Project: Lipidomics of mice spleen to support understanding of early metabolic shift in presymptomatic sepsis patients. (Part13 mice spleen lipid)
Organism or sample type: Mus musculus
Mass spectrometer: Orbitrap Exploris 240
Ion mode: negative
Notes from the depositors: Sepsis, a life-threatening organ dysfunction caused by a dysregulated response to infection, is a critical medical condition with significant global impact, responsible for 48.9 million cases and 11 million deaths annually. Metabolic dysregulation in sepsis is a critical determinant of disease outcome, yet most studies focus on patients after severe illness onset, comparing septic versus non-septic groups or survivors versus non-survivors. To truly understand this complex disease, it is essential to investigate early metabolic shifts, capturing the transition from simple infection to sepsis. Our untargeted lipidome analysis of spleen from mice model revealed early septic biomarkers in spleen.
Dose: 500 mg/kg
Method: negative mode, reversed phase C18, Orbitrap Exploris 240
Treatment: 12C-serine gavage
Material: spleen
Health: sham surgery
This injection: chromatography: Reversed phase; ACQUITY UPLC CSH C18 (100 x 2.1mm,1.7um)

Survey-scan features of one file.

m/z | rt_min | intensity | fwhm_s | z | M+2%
885.549 | 7.28 | 2.0e7 | 8 | 1 | 17
953.536 | 7.28 | 1.1e6 | 7 | 1 | 18
762.507 | 7.34 | 7.6e6 | 8 | 1 | 15
956.517 | 7.34 | 1.1e6 | 10 | 1 | -
826.560 | 7.35 | 3.2e7 | 8 | 1 | 14
894.547 | 7.35 | 2.0e6 | 9 | 1 | 16
746.512 | 7.44 | 1.3e6 | 8 | - | -
747.517 | 7.51 | 1.7e6 | 10 | - | -
749.580 | 7.51 | 1.1e6 | 8 | 1 | 12
869.165 | 7.54 | 3.9e6 | 6 | 1 | 97
947.181 | 7.54 | 3.4e6 | 6 | 1 | 64
932.104 | 7.54 | 2.6e6 | 6 | 1 | 71
896.186 | 7.54 | 1.9e6 | 6 | 1 | 69
903.153 | 7.54 | 1.3e6 | 6 | 1 | 72
924.076 | 7.54 | 1.0e6 | 6 | 1 | 41
743.139 | 7.55 | 4.6e7 | 7 | 1 | 58
833.189 | 7.55 | 4.2e6 | 7 | 1 | 68
815.178 | 7.55 | 1.1e6 | 7 | 1 | -
861.550 | 7.55 | 9.6e5 | 7 | 1 | 12
852.575 | 7.56 | 8.4e6 | 11 | 1 | 16
788.523 | 7.56 | 4.6e6 | 9 | 1 | 15
789.144 | 7.57 | 2.5e6 | 7 | 1 | 58
727.107 | 7.57 | 1.8e6 | 7 | 1 | 56
810.528 | 7.58 | 8.5e6 | 9 | 1 | 15
817.156 | 7.58 | 2.9e6 | 7 | 1 | 70
202.079 | 7.58 | 1.9e6 | 14 | 1 | -
744.563 | 7.58 | 1.3e6 | 7 | 1 | 12
803.196 | 7.60 | 3.0e6 | 7 | 1 | 65
802.560 | 7.66 | 3.1e7 | 10 | 1 | 13
870.547 | 7.66 | 2.4e6 | 9 | 1 | 12
667.141 | 7.67 | 2.3e7 | 6 | 1 | 49
595.101 | 7.67 | 5.6e6 | 7 | 1 | 43
713.146 | 7.67 | 1.7e6 | 6 | 1 | 51
932.517 | 7.67 | 1.2e6 | 10 | - | -
873.158 | 7.68 | 1.8e6 | 16 | 1 | 58
793.168 | 7.68 | 1.4e6 | 8 | 1 | 89
902.113 | 7.69 | 3.0e6 | 8 | 1 | 67
871.184 | 7.69 | 1.2e6 | 7 | 1 | -
836.544 | 7.70 | 2.2e6 | 8 | 1 | 16
892.084 | 7.70 | 1.6e6 | 8 | 1 | 87
786.528 | 7.86 | 2.5e6 | 10 | 1 | -
743.139 | 7.87 | 2.1e6 | 7 | 1 | 49
828.575 | 7.89 | 6.4e6 | 12 | 1 | 14
738.507 | 7.91 | 1.2e7 | 9 | 1 | 12
878.591 | 7.91 | 1.4e6 | 10 | 1 | 16
806.495 | 7.92 | 9.4e5 | 9 | 1 | 25
1040.121 | 8.04 | 7.3e6 | 12 | 1 | 103
1032.091 | 8.04 | 5.7e6 | 12 | 1 | 62
1050.150 | 8.04 | 5.3e6 | 10 | 1 | 92
1030.093 | 8.04 | 4.4e6 | 12 | 1 | -
1021.197 | 8.05 | 9.8e6 | 11 | 1 | 80
239.060 | 8.06 | 8.7e6 | 8 | - | -
951.234 | 8.07 | 3.6e7 | 8 | 1 | 82
313.078 | 8.07 | 1.3e7 | 8 | 1 | 12
223.028 | 8.07 | 4.9e6 | 8 | - | -
943.203 | 8.07 | 4.5e6 | 9 | 1 | 45
968.223 | 8.07 | 2.2e6 | 9 | 1 | 76
297.047 | 8.07 | 1.4e6 | 8 | 1 | 14
240.058 | 8.07 | 1.3e6 | 7 | 1 | -
1019.221 | 8.07 | 1.1e6 | 11 | 1 | -
241.056 | 8.07 | 9.8e5 | 7 | - | -
977.230 | 8.07 | 9.3e5 | 9 | 1 | 87
941.205 | 8.08 | 4.1e6 | 9 | 1 | -
387.097 | 8.08 | 1.7e6 | 8 | 1 | 19
461.116 | 8.08 | 1.1e6 | 8 | 1 | 26
202.079 | 8.11 | 1.9e6 | 16 | - | -
764.522 | 8.14 | 8.3e6 | 12 | 1 | 12
815.178 | 8.18 | 1.1e6 | 9 | - | -
903.152 | 8.19 | 1.9e6 | 7 | 1 | 68
922.077 | 8.19 | 1.9e6 | 7 | 1 | 106
743.139 | 8.20 | 3.7e7 | 9 | 1 | 59
797.603 | 8.20 | 5.9e6 | 9 | 1 | -
947.181 | 8.20 | 5.2e6 | 8 | 1 | 71
833.189 | 8.20 | 4.6e6 | 10 | 1 | 67
869.165 | 8.20 | 4.1e6 | 8 | 1 | 96
932.105 | 8.20 | 3.4e6 | 8 | 1 | 70
789.144 | 8.20 | 2.8e6 | 9 | 1 | 62
816.178 | 8.20 | 9.7e5 | 9 | 1 | 45
896.185 | 8.21 | 2.0e6 | 8 | 1 | 69
854.591 | 8.22 | 1.1e6 | 10 | 1 | 17
714.508 | 8.24 | 4.5e6 | 9 | 1 | 12
828.575 | 8.26 | 3.2e6 | 11 | 1 | 15
567.088 | 8.28 | 1.3e6 | 8 | 1 | 32
667.141 | 8.30 | 2.7e6 | 7 | 1 | 45
746.512 | 8.32 | 1.7e7 | 9 | 1 | 12
814.500 | 8.32 | 1.3e6 | 9 | 1 | 15
740.523 | 8.51 | 2.1e6 | 11 | 1 | 11
812.544 | 8.51 | 1.4e6 | 10 | 1 | 14
772.528 | 8.52 | 3.2e6 | 13 | - | -
773.531 | 8.55 | 1.6e6 | 13 | - | -
812.581 | 8.70 | 2.8e6 | 10 | 1 | 14
748.528 | 8.73 | 1.2e6 | 10 | 1 | 14
838.596 | 8.88 | 4.4e6 | 11 | 1 | 16
1085.128 | 8.97 | 1.2e6 | 11 | 1 | 101
852.470 | 9.01 | 1.1e6 | 10 | 1 | 16
722.512 | 9.02 | 2.5e7 | 9 | 1 | 12
854.591 | 9.02 | 2.0e6 | 11 | 1 | 15
790.500 | 9.02 | 1.8e6 | 9 | 1 | 13
776.600 | 9.03 | 1.1e6 | 10 | - | -
775.596 | 9.06 | 2.3e6 | 9 | - | -
788.580 | 9.06 | 9.9e5 | 17 | 1 | 11
878.591 | 9.07 | 1.7e6 | 10 | 1 | -
817.157 | 9.10 | 3.1e6 | 10 | 1 | 68
727.107 | 9.10 | 1.3e6 | 10 | 1 | 52
748.528 | 9.16 | 9.0e6 | 13 | 1 | 13
778.560 | 9.17 | 4.3e7 | 11 | 1 | 12
206.973 | 9.17 | 5.6e6 | 69 | 1 | -
846.547 | 9.17 | 2.6e6 | 11 | - | -
908.517 | 9.21 | 1.3e6 | 12 | - | -
847.550 | 9.21 | 1.2e6 | 12 | - | -
838.559 | 9.26 | 2.0e6 | 11 | 1 | 16
698.513 | 9.45 | 1.1e6 | 11 | 1 | 11
804.575 | 9.48 | 2.1e7 | 14 | 1 | 13
934.533 | 9.48 | 9.5e5 | 16 | - | -
872.562 | 9.49 | 1.7e6 | 15 | 1 | 15
980.135 | 9.53 | 1.4e6 | 10 | 1 | 100
817.157 | 9.56 | 2.8e6 | 11 | 1 | 71
961.211 | 9.56 | 1.9e6 | 9 | 1 | 65
727.107 | 9.56 | 1.1e6 | 10 | 1 | 52
970.108 | 9.56 | 1.0e6 | 9 | 1 | 109
907.207 | 9.56 | 1.0e6 | 10 | 1 | 80
750.543 | 9.61 | 1.7e6 | 12 | 1 | -
766.539 | 9.71 | 1.9e6 | 10 | 1 | 12
582.510 | 9.72 | 4.8e6 | 8 | 1 | 9
572.481 | 9.72 | 1.6e6 | 8 | 1 | 33
650.497 | 9.73 | 2.3e6 | 7 | 1 | 9
788.544 | 9.73 | 2.1e6 | 12 | 1 | -
599.500 | 9.73 | 1.1e6 | 8 | 1 | 10
922.578 | 9.77 | 1.1e6 | 12 | 1 | -
854.591 | 9.78 | 1.3e7 | 11 | 1 | 15
790.539 | 9.78 | 9.5e6 | 10 | 1 | 15
830.591 | 9.85 | 3.1e6 | 16 | 1 | 15
803.105 | 9.85 | 2.5e6 | 12 | 1 | 66
880.606 | 9.91 | 1.2e6 | 11 | 1 | 17
830.591 | 10.19 | 7.6e6 | 11 | 1 | 14
965.195 | 10.19 | 1.8e6 | 8 | 1 | 85
893.155 | 10.19 | 9.6e5 | 10 | 1 | 78
716.523 | 10.20 | 1.9e6 | 17 | - | -
1025.161 | 10.30 | 1.4e6 | 10 | 1 | 91
1104.112 | 10.49 | 3.0e6 | 18 | - | -
1109.107 | 10.49 | 1.7e6 | 18 | 1 | 27
743.139 | 10.50 | 4.4e6 | 9 | 1 | 57
1107.110 | 10.51 | 3.5e6 | 18 | - | -
1095.216 | 10.52 | 6.4e6 | 14 | 1 | 84
202.079 | 10.52 | 1.9e6 | 12 | 1 | -
1042.242 | 10.53 | 2.4e6 | 11 | 1 | 94
896.496 | 10.53 | 1.6e6 | 11 | 1 | -
1093.240 | 10.53 | 1.6e6 | 11 | 1 | -
1025.252 | 10.54 | 3.4e7 | 9 | 1 | 91
766.539 | 10.54 | 3.2e7 | 11 | 1 | 13
239.060 | 10.54 | 6.6e6 | 9 | - | -
1017.222 | 10.54 | 3.8e6 | 11 | 1 | 48
1015.223 | 10.54 | 3.4e6 | 10 | 1 | -
834.526 | 10.54 | 2.7e6 | 12 | 1 | 13
964.483 | 10.54 | 9.6e5 | 12 | 1 | 19
313.078 | 10.56 | 7.2e6 | 9 | 1 | 13
223.028 | 10.56 | 5.1e6 | 9 | - | -
387.097 | 10.56 | 2.3e6 | 10 | 1 | 23
1116.139 | 10.58 | 6.2e6 | 14 | 1 | 49
1114.140 | 10.58 | 5.1e6 | 16 | 1 | -
1124.169 | 10.58 | 3.8e6 | 12 | 1 | 91
1108.108 | 10.58 | 2.6e6 | 18 | - | -
1106.110 | 10.59 | 4.3e6 | 18 | - | -
1105.112 | 10.59 | 2.9e6 | 18 | - | -
742.539 | 10.61 | 1.1e6 | 18 | 1 | 16
792.553 | 10.68 | 2.8e6 | 11 | 1 | 13
764.580 | 10.93 | 2.1e6 | 13 | 1 | 13
742.539 | 11.00 | 4.4e6 | 11 | 1 | 11
750.544 | 11.06 | 5.5e6 | 11 | 1 | 13
206.973 | 11.06 | 3.0e6 | 49 | 1 | -
774.544 | 11.11 | 3.0e6 | 11 | 1 | -
219.845 | 11.12 | 9.2e5 | 151 | - | -
790.596 | 11.15 | 3.4e6 | 15 | 1 | 13
988.046 | 11.44 | 9.9e5 | 11 | 1 | 56
700.528 | 11.76 | 1.3e6 | 15 | 1 | -
768.554 | 11.84 | 1.4e6 | 11 | 1 | 13
750.544 | 11.99 | 6.6e6 | 12 | 1 | 13
776.559 | 12.14 | 1.2e6 | 12 | 1 | -
806.591 | 12.20 | 1.9e6 | 14 | 1 | 12
249.978 | 12.36 | 1.4e6 | 3 | 1 | -
235.926 | 12.36 | 1.1e6 | 3 | - | -
855.659 | 12.58 | 3.0e6 | 13 | 1 | 15
1046.124 | 12.58 | 1.7e6 | 12 | 1 | 62
832.607 | 12.58 | 1.5e6 | 28 | 1 | 15
1054.155 | 12.58 | 1.0e6 | 11 | 1 | 110
752.559 | 12.58 | 9.8e5 | 12 | 1 | 14
1035.230 | 12.59 | 1.6e6 | 10 | 1 | 77
1044.126 | 12.59 | 1.3e6 | 12 | 1 | -
1102.087 | 12.79 | 9.6e5 | 11 | 1 | 46
1079.187 | 12.81 | 1.2e6 | 12 | 1 | 109
1011.200 | 12.83 | 1.5e6 | 11 | 1 | 89
794.570 | 12.85 | 3.4e6 | 13 | 1 | 15
1102.087 | 13.06 | 1.4e6 | 6 | 1 | 44
1100.088 | 13.06 | 1.2e6 | 6 | 1 | -
1079.187 | 13.08 | 1.4e6 | 8 | 1 | -
1028.191 | 13.08 | 1.2e6 | 6 | 1 | 88
965.194 | 13.09 | 3.9e6 | 7 | 1 | 81
1003.170 | 13.09 | 9.8e5 | 7 | 1 | 55
875.144 | 13.10 | 1.4e6 | 6 | 1 | 70
593.122 | 13.16 | 1.2e6 | 5 | 1 | 46
1180.127 | 13.17 | 4.0e6 | 7 | - | -
1190.157 | 13.17 | 3.1e6 | 7 | - | -
1179.127 | 13.17 | 2.7e6 | 6 | - | -
1182.126 | 13.17 | 2.7e6 | 7 | 1 | 44
1178.122 | 13.17 | 2.1e6 | 7 | - | -
1167.258 | 13.18 | 2.0e6 | 5 | 1 | -
1173.233 | 13.18 | 1.9e6 | 6 | - | -
1099.271 | 13.20 | 7.0e7 | 3 | 1 | 99
239.060 | 13.20 | 2.1e7 | 3 | - | -
223.028 | 13.20 | 1.6e7 | 4 | - | -
1091.241 | 13.20 | 7.7e6 | 5 | 1 | 57
313.078 | 13.20 | 7.3e6 | 3 | 1 | 16
1089.242 | 13.20 | 6.2e6 | 5 | 1 | -
202.079 | 13.20 | 6.2e6 | 5 | 1 | -
387.097 | 13.20 | 3.4e6 | 3 | 1 | 19
1116.269 | 13.20 | 3.0e6 | 5 | 1 | 105
240.059 | 13.20 | 2.7e6 | 3 | - | -
241.056 | 13.20 | 2.2e6 | 3 | - | -
225.025 | 13.20 | 1.8e6 | 4 | - | -
297.047 | 13.20 | 1.4e6 | 5 | 1 | -
1126.269 | 13.20 | 1.1e6 | 5 | 1 | 78
1125.269 | 13.20 | 9.6e5 | 5 | - | -
1169.237 | 13.21 | 4.8e6 | 6 | 1 | 102
1071.167 | 13.21 | 3.5e6 | 5 | 1 | 96
1181.127 | 13.21 | 3.1e6 | 7 | - | -
1115.211 | 13.21 | 2.2e6 | 4 | 1 | 55
203.087 | 13.21 | 2.1e6 | 4 | - | -
224.027 | 13.21 | 2.0e6 | 5 | - | -
800.625 | 13.21 | 1.2e6 | 4 | 1 | -
965.195 | 13.22 | 2.1e7 | 4 | 1 | 85
875.144 | 13.22 | 8.3e6 | 4 | 1 | 77
744.554 | 13.22 | 7.7e6 | 5 | 1 | 13
1188.159 | 13.22 | 2.6e6 | 7 | 1 | -
1191.158 | 13.22 | 2.2e6 | 7 | 1 | 48
803.105 | 13.22 | 1.8e6 | 4 | 1 | 41
893.155 | 13.22 | 1.6e6 | 6 | 1 | 61
1198.188 | 13.22 | 1.6e6 | 5 | 1 | 88
1004.170 | 13.22 | 9.2e5 | 6 | - | -
1081.187 | 13.23 | 1.8e6 | 8 | - | -
812.542 | 13.23 | 1.1e6 | 5 | 1 | -
1011.200 | 13.27 | 2.8e6 | 7 | 1 | 80
1087.128 | 13.27 | 1.1e6 | 7 | 1 | -
778.575 | 13.28 | 1.6e6 | 5 | 1 | 14
968.193 | 13.32 | 5.2e6 | 3 | - | -
1079.188 | 13.32 | 2.1e6 | 9 | 1 | -
1003.170 | 13.32 | 1.3e6 | 9 | - | -
1001.171 | 13.32 | 1.2e6 | 11 | 1 | -
1082.186 | 13.32 | 1.2e6 | 9 | 1 | -
770.570 | 13.32 | 9.2e5 | 5 | 1 | -
852.656 | 13.33 | 2.9e6 | 4 | 1 | 15
842.628 | 13.33 | 9.8e5 | 4 | 1 | 43
206.973 | 13.36 | 1.3e6 | 22 | - | -
1230.204 | 13.39 | 1.0e6 | 12 | 1 | 74
1011.200 | 13.40 | 6.4e6 | 7 | 1 | 84
1025.161 | 13.41 | 2.0e7 | 5 | 1 | 94
778.575 | 13.41 | 7.1e6 | 4 | 1 | 15
1117.210 | 13.41 | 2.7e6 | 7 | 1 | -
1139.154 | 13.41 | 2.7e6 | 5 | 1 | 100
1063.137 | 13.41 | 1.4e6 | 5 | 1 | 46
1088.157 | 13.41 | 1.2e6 | 5 | 1 | 94
1062.138 | 13.41 | 1.2e6 | 5 | - | -
792.612 | 13.41 | 9.2e5 | 5 | 1 | 15
1061.138 | 13.42 | 1.1e6 | 5 | - | -
846.562 | 13.42 | 1.1e6 | 4 | 1 | 24
951.233 | 13.44 | 3.6e6 | 3 | 1 | 79
802.575 | 13.44 | 1.1e6 | 4 | 1 | -
1015.198 | 13.46 | 1.8e6 | 6 | - | -
965.195 | 13.50 | 2.4e7 | 4 | 1 | 88
875.145 | 13.50 | 8.5e6 | 4 | 1 | 77
1079.187 | 13.50 | 5.5e6 | 5 | 1 | 87
1003.170 | 13.50 | 4.3e6 | 5 | 1 | 52
1001.171 | 13.50 | 3.6e6 | 5 | 1 | -
1102.087 | 13.50 | 2.8e6 | 4 | 1 | 45
1028.190 | 13.50 | 2.5e6 | 3 | 1 | 106
1100.088 | 13.50 | 2.4e6 | 4 | 1 | -
1092.057 | 13.50 | 1.5e6 | 4 | 1 | 60
893.155 | 13.50 | 1.1e6 | 4 | - | -
1110.117 | 13.50 | 1.1e6 | 5 | 1 | 80
1090.058 | 13.50 | 1.0e6 | 4 | 1 | -
780.591 | 13.53 | 2.0e6 | 4 | 1 | -
951.233 | 13.55 | 1.9e7 | 4 | 1 | 81
1019.221 | 13.55 | 4.5e6 | 4 | 1 | 79
941.205 | 13.55 | 2.9e6 | 3 | 1 | 103
815.178 | 13.55 | 1.7e6 | 4 | 1 | 68
906.229 | 13.55 | 1.4e6 | 4 | 1 | 44
905.228 | 13.55 | 1.4e6 | 3 | - | -
728.559 | 13.57 | 1.8e6 | 5 | 1 | 16
1120.142 | 13.57 | 1.7e6 | 3 | 1 | -
1118.143 | 13.57 | 1.3e6 | 3 | 1 | -
1109.250 | 13.58 | 1.5e6 | 3 | 1 | 96
893.155 | 13.58 | 1.3e6 | 4 | - | -
894.156 | 13.58 | 1.2e6 | 3 | 1 | 50
965.195 | 13.59 | 2.7e7 | 4 | 1 | 88
875.145 | 13.59 | 1.0e7 | 4 | 1 | 72
803.105 | 13.59 | 1.9e6 | 3 | 1 | 61
1011.200 | 13.60 | 6.6e6 | 3 | 1 | 96
804.590 | 13.60 | 1.1e6 | 5 | 1 | -
925.662 | 13.61 | 4.0e6 | 5 | 1 | 20
1191.281 | 13.61 | 2.7e6 | 5 | 1 | 73
778.575 | 13.61 | 2.4e6 | 5 | 1 | -
203.087 | 13.61 | 1.9e6 | 5 | - | -
1173.290 | 13.62 | 7.4e7 | 3 | 1 | -
857.675 | 13.62 | 3.2e7 | 5 | 1 | 17
223.028 | 13.62 | 2.4e7 | 3 | - | -
239.060 | 13.62 | 2.3e7 | 3 | - | -
313.078 | 13.62 | 1.1e7 | 3 | 1 | 14
202.079 | 13.62 | 6.1e6 | 4 | 1 | -
1165.260 | 13.62 | 4.8e6 | 4 | 1 | 67
1243.261 | 13.62 | 4.4e6 | 5 | 1 | 77
1164.263 | 13.62 | 4.1e6 | 4 | - | -
1163.264 | 13.62 | 3.4e6 | 4 | - | -
240.059 | 13.62 | 2.9e6 | 3 | 1 | -
1241.276 | 13.62 | 2.8e6 | 4 | 1 | -
224.027 | 13.62 | 2.5e6 | 3 | - | -
241.056 | 13.62 | 2.5e6 | 3 | - | -
225.025 | 13.62 | 2.3e6 | 4 | - | -
297.047 | 13.62 | 2.3e6 | 3 | 1 | -
1190.281 | 13.62 | 2.2e6 | 5 | - | -
387.097 | 13.62 | 2.0e6 | 3 | 1 | -
1200.286 | 13.62 | 1.4e6 | 3 | 1 | 48
993.649 | 13.62 | 1.4e6 | 5 | 1 | -
1199.286 | 13.62 | 1.1e6 | 3 | - | -
1085.128 | 13.63 | 1.1e6 | 4 | 1 | 101
1272.207 | 13.64 | 2.1e6 | 5 | 1 | -
1175.183 | 13.64 | 1.8e6 | 8 | 1 | -
847.645 | 13.64 | 1.0e6 | 6 | 1 | 61
1115.211 | 13.65 | 8.6e6 | 7 | 1 | 109
831.659 | 13.65 | 7.7e6 | 5 | 1 | 13
815.178 | 13.65 | 5.8e6 | 4 | 1 | 66
1025.161 | 13.65 | 5.1e6 | 8 | 1 | 85
743.139 | 13.65 | 4.3e6 | 3 | 1 | 53
1262.178 | 13.65 | 2.1e6 | 6 | 1 | -
899.646 | 13.65 | 1.1e6 | 4 | 1 | -
905.228 | 13.65 | 1.1e6 | 3 | 1 | -
1255.147 | 13.65 | 1.0e6 | 8 | 1 | -
1229.205 | 13.68 | 1.1e6 | 6 | 1 | 104
206.973 | 13.69 | 1.3e6 | 16 | 1 | -
815.178 | 13.77 | 7.4e6 | 5 | 1 | 66
905.228 | 13.77 | 4.4e6 | 5 | 1 | 79
1019.221 | 13.77 | 3.2e6 | 5 | 1 | 82
941.205 | 13.77 | 2.1e6 | 5 | 1 | 108
639.128 | 13.77 | 1.6e6 | 5 | 1 | 38
743.139 | 13.77 | 1.6e6 | 5 | 1 | 52
968.225 | 13.77 | 1.6e6 | 5 | 1 | 79
593.122 | 13.79 | 4.3e6 | 5 | 1 | 42
1217.134 | 13.79 | 1.1e6 | 5 | 1 | -
638.573 | 13.84 | 1.4e6 | 4 | 1 | 11
854.672 | 13.85 | 1.1e7 | 4 | 1 | 17
844.643 | 13.85 | 2.9e6 | 4 | 1 | 49
922.659 | 13.85 | 2.6e6 | 4 | 1 | 19
1055.245 | 13.85 | 1.7e6 | 3 | 1 | 98
1235.144 | 13.85 | 1.2e6 | 3 | 1 | -
1170.238 | 13.85 | 1.1e6 | 4 | - | -
859.690 | 13.85 | 1.1e6 | 5 | 1 | 17
965.195 | 13.86 | 4.1e6 | 3 | 1 | 90
871.662 | 13.86 | 1.5e6 | 3 | 1 | 16
875.145 | 13.86 | 1.2e6 | 3 | - | -
876.145 | 13.86 | 1.1e6 | 3 | 1 | 53
828.656 | 13.88 | 3.9e6 | 4 | 1 | 15
818.628 | 13.88 | 9.7e5 | 4 | 1 | 46
896.643 | 13.88 | 9.2e5 | 4 | 1 | 15
758.591 | 13.89 | 1.7e6 | 3 | 1 | -
680.575 | 13.90 | 3.2e6 | 3 | 1 | 37
707.594 | 13.90 | 2.5e6 | 3 | 1 | -
690.604 | 13.92 | 1.0e7 | 4 | 1 | 13
1336.197 | 13.93 | 1.3e6 | 5 | 1 | -
1326.170 | 13.93 | 1.3e6 | 6 | 1 | -
1247.308 | 13.94 | 4.6e7 | 3 | 1 | -
223.028 | 13.94 | 1.2e7 | 3 | - | -
313.078 | 13.94 | 9.3e6 | 3 | 1 | 15
239.060 | 13.94 | 8.7e6 | 3 | - | -
743.139 | 13.94 | 7.1e6 | 4 | - | -
965.195 | 13.94 | 6.1e6 | 3 | - | -
966.195 | 13.94 | 6.0e6 | 3 | 1 | 54
744.139 | 13.94 | 5.7e6 | 4 | - | -
1055.244 | 13.94 | 5.6e6 | 3 | 1 | 96
745.137 | 13.94 | 4.6e6 | 3 | 1 | 18
1317.282 | 13.94 | 3.1e6 | 5 | 1 | 99
1264.297 | 13.94 | 2.6e6 | 4 | 1 | -
297.047 | 13.94 | 2.4e6 | 3 | 1 | 11
1328.166 | 13.94 | 2.3e6 | 6 | 1 | 77
224.027 | 13.94 | 1.7e6 | 3 | - | -
875.145 | 13.94 | 1.4e6 | 3 | - | -
387.097 | 13.94 | 1.3e6 | 3 | 1 | -
876.145 | 13.94 | 1.3e6 | 4 | 1 | 37
1239.279 | 13.95 | 6.0e6 | 3 | 1 | 56
1025.161 | 13.95 | 4.5e6 | 4 | 1 | 91
1237.280 | 13.95 | 4.1e6 | 3 | 1 | -
202.079 | 13.95 | 3.9e6 | 4 | 1 | -
1338.196 | 13.95 | 2.3e6 | 5 | 1 | 52
567.088 | 13.95 | 1.8e6 | 3 | 1 | 32
1315.295 | 13.95 | 1.6e6 | 4 | 1 | -
203.087 | 13.95 | 1.4e6 | 3 | - | -
240.059 | 13.95 | 1.3e6 | 3 | - | -
225.025 | 13.95 | 1.1e6 | 3 | - | -
241.057 | 13.95 | 9.7e5 | 3 | - | -
1097.201 | 13.95 | 9.2e5 | 4 | 1 | 84
1115.212 | 13.96 | 9.4e6 | 4 | 1 | 105
845.675 | 13.96 | 1.9e6 | 5 | 1 | 17
1194.161 | 13.99 | 1.2e6 | 3 | 1 | 65
